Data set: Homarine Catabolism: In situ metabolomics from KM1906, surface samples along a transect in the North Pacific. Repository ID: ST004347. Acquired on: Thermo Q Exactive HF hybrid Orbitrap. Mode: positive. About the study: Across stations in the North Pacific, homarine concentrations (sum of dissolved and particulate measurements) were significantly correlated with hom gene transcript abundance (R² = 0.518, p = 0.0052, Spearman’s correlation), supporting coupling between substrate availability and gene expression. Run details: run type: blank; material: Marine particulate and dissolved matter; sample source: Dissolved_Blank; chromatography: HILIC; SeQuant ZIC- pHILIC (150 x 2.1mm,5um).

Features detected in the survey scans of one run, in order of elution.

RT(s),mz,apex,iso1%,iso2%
103,111.044,7.3e4,-,-
103,223.097,7.2e4,-,-
103,492.324,6.5e4,-,-
103,148.097,6.4e4,-,-
103,177.112,6.0e4,-,-
103,209.154,5.8e4,-,-
103,206.139,5.8e4,-,-
103,145.122,5.3e4,-,-
103,268.212,5.2e4,-,-
103,232.191,4.7e4,-,-
103,93.070,4.3e4,-,-
103,197.117,4.2e4,-,-
103,199.169,4.2e4,-,-
103,216.123,3.7e4,-,-
103,113.060,3.7e4,-,-
103,119.086,3.5e4,-,-
103,186.091,3.5e4,-,-
103,151.097,3.5e4,-,-
103,362.170,3.4e4,-,-
103,222.149,3.4e4,-,-
103,192.102,3.1e4,-,-
103,260.186,2.9e4,-,-
104,188.107,4.7e4,-,-
104,228.160,4.7e4,-,-
104,129.091,3.9e4,-,-
104,133.101,3.9e4,-,-
104,251.128,3.7e4,-,-
104,236.186,3.5e4,-,-
104,282.191,3.4e4,-,-
104,81.071,3.3e4,-,-
104,249.160,3.3e4,-,-
104,179.107,3.1e4,-,-
104,157.097,3.0e4,-,-
104,196.133,2.9e4,-,-
104,356.279,2.8e4,-,-
104,173.117,2.7e4,-,-
104,114.105,2.7e4,-,-
104,304.248,2.7e4,-,-
104,268.155,2.5e4,-,-
104,290.196,2.3e4,-,-
104,227.128,2.2e4,-,-
104,195.102,2.0e4,-,-
104,193.095,1.8e4,-,-
105,230.085,7.0e4,-,-
105,241.228,6.7e4,-,-
105,227.164,6.1e4,-,-
105,237.170,5.6e4,-,-
105,274.201,5.5e4,-,-
105,178.123,5.4e4,-,-
105,172.146,4.9e4,-,-
105,288.217,3.3e4,-,-
105,173.165,3.0e4,-,-
105,290.233,3.0e4,-,-
105,226.144,3.0e4,-,-
105,177.127,2.8e4,-,-
105,252.102,2.7e4,-,-
105,316.248,2.5e4,-,-
105,199.049,2.1e4,-,-
105,182.081,2.1e4,-,-
106,164.107,5.7e4,-,-
106,145.134,4.7e4,-,-
106,127.112,4.3e4,-,-
106,113.096,3.6e4,-,-
106,174.149,3.0e4,-,-
106,208.170,2.8e4,-,-
107,218.139,6.5e4,-,-
107,146.118,5.4e4,-,-
107,137.096,4.1e4,-,-
107,288.290,3.5e4,-,-
107,218.175,3.4e4,-,-
107,137.107,3.0e4,-,-
107,223.169,2.9e4,-,-
107,254.223,2.7e4,-,-
107,125.082,2.1e4,-,-
108,209.138,5.3e4,-,-
108,432.281,3.8e4,-,-
108,227.309,3.6e4,-,-
108,264.160,2.1e4,-,-
108,131.163,1.6e4,-,-
109,154.123,6.6e4,-,-
109,105.070,4.5e4,-,-
109,176.107,4.5e4,-,-
109,99.081,4.0e4,-,-
109,208.133,3.3e4,-,-
109,318.238,3.1e4,-,-
109,232.154,3.1e4,-,-
109,318.028,2.6e4,-,-
109,71.050,2.1e4,-,-
110,367.332,7.2e4,-,-
110,179.092,4.5e4,-,-
110,182.154,4.5e4,-,-
110,311.207,4.4e4,-,-
110,165.102,4.3e4,-,-
110,127.076,3.8e4,-,-
110,133.084,3.7e4,-,-
110,147.081,3.5e4,-,-
110,536.166,3.5e4,-,-
110,117.111,2.9e4,-,-
110,186.953,2.6e4,-,-
110,134.097,2.5e4,-,-
110,355.369,2.4e4,-,-
110,203.139,2.3e4,-,-
110,183.522,2.3e4,-,-
111,138.055,4.1e4,-,-
111,183.149,3.7e4,-,-
111,158.097,3.5e4,-,-
111,214.180,3.4e4,-,-
111,300.169,3.1e4,-,-
111,66.035,2.4e4,-,-
112,286.117,7.1e4,-,-
112,200.165,5.4e4,-,-
112,237.196,5.4e4,-,-
112,302.185,4.5e4,-,-
112,301.178,3.5e4,-,-
112,262.144,3.3e4,-,-
112,346.174,3.1e4,-,-
112,339.088,2.9e4,-,-
112,238.180,2.8e4,-,-
112,331.215,2.5e4,-,-
113,166.123,7.5e4,-,-
113,162.091,7.2e4,-,-
113,272.186,6.4e4,-,-
113,182.118,6.4e4,-,-
113,254.175,5.6e4,-,-
113,348.248,5.6e4,-,-
113,286.157,4.6e4,-,-
113,303.191,3.0e4,-,-
113,234.206,2.3e4,-,-
113,243.207,2.1e4,-,-
114,156.081,5.6e4,-,-
114,159.113,4.3e4,-,-
114,195.092,3.7e4,-,-
114,103.076,3.4e4,-,-
114,314.181,3.4e4,-,-
114,324.167,3.4e4,-,-
114,210.134,2.5e4,-,-
115,133.086,6.5e4,-,-
115,345.169,6.2e4,-,-
115,267.180,5.3e4,-,-
115,327.201,5.1e4,-,-
115,252.144,3.7e4,-,-
115,150.113,3.0e4,-,-
115,216.067,2.2e4,-,-
115,343.214,1.8e4,-,-
117,121.029,6.9e4,-,-
117,298.157,5.4e4,-,-
117,229.155,4.1e4,-,-
117,220.097,3.4e4,-,-
117,144.928,2.3e4,-,-
117,248.222,2.2e4,-,-
117,225.135,1.6e4,-,-
117,144.081,5.5e4,-,-
117,107.061,4.5e4,-,-
117,169.134,3.3e4,-,-
117,140.143,3.2e4,-,-
117,270.155,3.2e4,-,-
117,137.057,3.0e4,-,-
117,224.186,2.6e4,-,-
117,77.039,2.4e4,-,-
117,388.212,2.2e4,-,-
117,273.254,2.0e4,-,-
117,276.217,2.0e4,-,-
118,96.056,4.8e4,-,-
118,84.057,3.6e4,-,-
118,85.051,3.5e4,-,-
118,148.112,3.4e4,-,-
118,97.051,2.3e4,-,-
118,70.041,2.1e4,-,-
118,276.066,1.7e4,-,-
118,197.154,1.5e4,-,-
119,208.118,7.6e4,-,-
119,226.053,3.8e4,-,-
119,222.113,3.5e4,-,-
119,296.171,2.9e4,-,-
119,192.160,2.5e4,-,-
120,85.065,5.4e4,-,-
120,342.107,4.2e4,-,-
120,225.110,4.1e4,-,-
120,198.055,2.4e4,-,-
120,134.060,2.0e4,-,-
120,243.207,1.8e4,-,-
120,399.395,1.7e4,-,-
120,391.961,1.6e4,-,-
120,356.280,1.6e4,-,-
121,369.135,6.5e4,-,-
121,220.155,6.5e4,-,-
121,172.039,6.1e4,-,-
121,145.076,3.3e4,-,-
121,384.359,3.1e4,-,-
121,111.066,2.9e4,-,-
121,116.053,2.3e4,-,-
121,285.148,2.1e4,-,-
121,219.048,1.6e4,-,-
121,101.108,1.6e4,-,-
122,211.087,6.5e4,-,-
122,223.154,5.9e4,-,-
122,173.129,4.0e4,-,-
122,284.206,2.8e4,-,-
122,66.035,2.5e4,-,-
122,131.086,2.5e4,-,-
